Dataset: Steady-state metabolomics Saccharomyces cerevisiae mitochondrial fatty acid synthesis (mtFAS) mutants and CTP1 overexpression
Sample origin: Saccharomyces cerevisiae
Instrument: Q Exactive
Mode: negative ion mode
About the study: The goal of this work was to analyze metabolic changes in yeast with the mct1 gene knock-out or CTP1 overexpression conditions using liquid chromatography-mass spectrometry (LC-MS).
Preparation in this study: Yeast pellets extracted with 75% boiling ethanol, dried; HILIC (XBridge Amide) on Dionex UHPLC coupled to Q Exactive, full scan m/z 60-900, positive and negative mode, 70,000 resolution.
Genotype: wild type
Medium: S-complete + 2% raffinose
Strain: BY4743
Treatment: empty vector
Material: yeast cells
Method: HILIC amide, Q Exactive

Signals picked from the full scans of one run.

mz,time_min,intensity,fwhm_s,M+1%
131.037,5.46,5.8e7,1,6
83.025,5.46,5.7e7,1,4
107.037,5.46,8.3e7,1,5
90.010,5.46,2.4e7,1,-
83.025,5.49,4.8e7,1,-
92.026,5.50,3.6e7,8,-
131.037,5.53,6.1e7,2,-
145.052,5.53,5.2e7,2,9
157.052,5.53,3.7e7,2,-
172.063,5.53,2.3e7,2,9
130.041,5.53,4.4e7,2,-
121.052,5.53,4.1e7,2,-
118.041,5.53,4.0e7,2,7
107.045,5.53,3.1e7,2,1
90.010,5.53,2.2e7,2,4
135.035,5.54,2.7e7,2,-
243.062,5.54,2.1e7,3,-
107.037,5.57,8.2e7,2,4
131.037,5.57,6.7e7,2,6
145.052,5.57,6.3e7,2,8
83.025,5.57,5.6e7,3,-
118.041,5.57,4.2e7,2,-
107.045,5.57,3.6e7,2,-
172.063,5.57,2.4e7,2,10
90.010,5.57,2.3e7,2,4
135.031,5.60,4.3e8,14,6
628.348,5.62,3.8e7,3,-
552.331,5.62,2.5e7,4,32
92.026,5.64,3.7e7,9,-
83.025,5.64,5.4e7,2,-
106.041,5.65,8.5e8,2,4
107.037,5.65,8.2e7,2,4
145.052,5.65,6.0e7,2,7
131.037,5.65,5.8e7,2,7
118.041,5.65,4.2e7,2,7
121.052,5.65,3.7e7,2,6
157.052,5.65,3.4e7,2,9
90.010,5.65,2.1e7,2,3
83.025,5.66,3.6e7,2,-
535.315,5.68,2.3e7,3,-
83.025,5.69,4.5e7,2,4
130.041,5.70,4.5e7,2,-
131.037,5.70,4.1e7,1,-
106.041,5.77,5.5e8,1,4
130.041,5.77,5.5e7,3,8
132.057,5.77,4.2e7,3,-
145.052,5.77,4.0e7,3,7
107.037,5.77,3.9e7,2,5
131.037,5.77,3.8e7,2,-
83.025,5.77,3.7e7,1,-
120.057,5.77,3.7e7,3,7
121.052,5.77,3.2e7,2,6
171.068,5.77,3.0e7,3,-
159.068,5.77,2.2e7,3,-
83.025,5.80,3.4e7,1,-
130.041,5.83,5.0e7,2,7
131.037,5.83,2.8e7,2,-
121.052,5.83,2.3e7,2,6
106.041,5.84,3.8e8,2,5
91.030,5.84,3.3e7,3,5
83.025,5.84,3.2e7,1,4
109.041,5.84,3.1e7,3,-
450.263,5.84,1.1e8,7,-
134.895,5.86,2.2e7,1,-
134.047,5.87,4.8e7,13,-
451.266,5.87,2.5e7,7,13
109.041,5.91,2.7e7,4,-
494.252,6.01,2.0e7,2,25
494.253,6.05,2.7e7,2,24
571.289,6.07,2.2e7,2,28
111.020,6.19,5.0e7,1,4
111.020,6.21,7.2e7,1,-
111.020,6.22,4.8e7,1,-
111.020,6.25,8.3e7,1,3
155.010,6.25,5.1e7,1,5
111.020,6.30,5.5e7,1,4
155.010,6.30,3.1e7,1,5
267.073,6.49,2.1e7,7,-
188.093,6.61,6.1e7,4,9
218.103,6.66,4.4e7,4,10
160.062,6.76,2.2e7,4,-
130.088,6.86,5.5e7,1,-
164.072,6.87,6.9e8,2,9
203.083,6.87,5.5e8,4,12
147.045,6.87,9.1e7,3,10
337.040,6.87,2.3e7,2,-
103.056,6.88,4.6e7,1,9
159.093,6.88,2.9e7,2,11
116.051,6.88,2.4e7,2,9
256.951,6.89,6.2e7,2,-
113.036,6.89,3.7e8,1,-
147.045,6.89,8.8e7,2,-
113.036,6.92,4.9e8,3,4
157.026,6.93,3.6e8,2,6
256.951,6.93,4.4e7,3,-
130.087,6.95,1.1e9,2,-
128.036,6.95,6.7e8,3,-
199.038,6.95,2.5e7,1,-
130.088,6.97,1.7e9,1,-
203.083,6.97,1.1e8,2,12
256.951,6.97,3.1e7,2,-
157.026,6.99,2.1e8,1,6
129.039,6.99,5.6e7,3,10
175.061,6.99,4.3e7,2,8
199.038,6.99,3.9e7,3,6
111.020,6.99,3.3e7,2,5
227.961,6.99,2.9e7,2,-
248.077,6.99,2.0e7,3,11
130.088,7.00,2.1e9,1,-
448.196,7.03,4.4e7,4,21
130.088,7.04,2.8e9,4,5
158.082,7.04,4.4e7,5,9
243.062,7.04,1.1e8,5,9
153.031,7.04,3.4e7,5,-
130.082,7.08,2.9e7,4,-
130.088,7.11,1.7e9,3,-
128.036,7.19,4.4e7,3,-
130.090,7.21,4.8e7,2,-
130.088,7.28,6.8e8,4,-
128.036,7.31,1.7e8,2,-
128.036,7.36,3.3e8,2,-
130.091,7.36,3.8e7,2,9
113.036,7.36,2.9e7,2,-
157.026,7.36,2.1e7,6,6
128.036,7.42,4.1e8,2,-
367.105,7.45,6.0e7,1,14
89.025,7.46,2.6e7,2,-
128.036,7.49,5.7e8,5,-
89.025,7.49,3.9e7,3,-
148.044,7.54,8.9e7,7,-
215.033,7.54,3.3e7,1,-
113.025,7.55,3.6e7,2,5
101.025,7.55,2.2e7,2,4
128.036,7.56,8.2e8,3,5
328.107,7.56,2.3e7,3,-
89.025,7.57,3.5e7,2,-
308.099,7.57,9.8e7,2,12
128.036,7.60,8.8e8,2,-
89.025,7.64,3.1e7,1,-
128.036,7.65,8.0e8,3,-
367.105,7.71,6.2e7,2,13
179.056,7.71,5.7e7,7,7
89.025,7.71,4.5e7,2,3
128.039,7.71,2.5e7,2,-
199.038,7.71,2.1e7,6,5
113.025,7.75,2.5e7,2,6
215.033,7.76,8.0e7,2,6
89.025,7.76,4.3e7,3,-
71.014,7.76,2.3e7,2,-
340.125,7.76,2.0e7,5,12
367.105,7.86,4.6e7,5,13
179.056,7.86,2.3e7,6,11
180.067,7.88,2.1e8,4,-
181.070,7.91,2.4e7,1,-
116.072,7.91,4.8e7,1,5
180.067,7.97,3.6e8,3,10
367.105,7.97,4.3e7,2,12
399.096,7.97,3.1e7,3,22
383.122,7.97,2.0e7,3,19
180.071,7.99,2.6e7,2,-
367.105,8.01,4.8e7,1,12
180.067,8.03,4.0e8,4,10
116.072,8.04,2.7e8,3,5
116.072,8.09,3.0e8,4,5
180.067,8.09,2.0e8,4,10
196.073,8.09,3.7e7,4,9
175.061,8.15,6.0e7,5,7
116.072,8.23,8.2e7,1,-
175.061,8.25,5.2e7,3,-
114.056,8.29,1.7e8,2,-
106.041,8.33,2.7e7,1,5
175.061,8.40,4.1e7,3,-
114.056,8.41,3.2e8,4,4
114.056,8.45,3.1e8,3,-
117.020,9.09,3.9e7,4,-
117.020,9.23,3.7e7,2,-
117.020,9.32,4.5e7,2,4
117.020,9.37,4.2e7,1,4
117.020,9.40,4.7e7,1,-
117.020,9.49,4.8e7,2,4
88.041,9.67,4.9e7,1,4
187.109,9.74,9.2e7,7,9
88.041,9.74,7.7e7,4,4
175.061,9.76,2.9e7,7,-
88.040,9.76,1.0e8,2,-
88.041,9.78,1.3e8,1,0
117.020,9.78,3.7e7,2,4
88.040,9.85,1.1e8,1,3
175.061,9.85,3.6e7,1,7
117.020,9.85,2.5e7,1,-
88.041,9.87,8.6e7,1,-
187.109,9.88,5.3e7,5,9
88.040,9.88,6.5e7,1,-
88.041,9.91,3.3e7,1,-
74.025,9.95,2.1e7,2,-
118.051,9.96,1.3e8,2,4
175.061,9.96,3.2e7,4,8
74.025,10.00,2.5e7,1,-
118.051,10.02,1.6e8,2,4
88.041,10.02,2.5e7,2,-
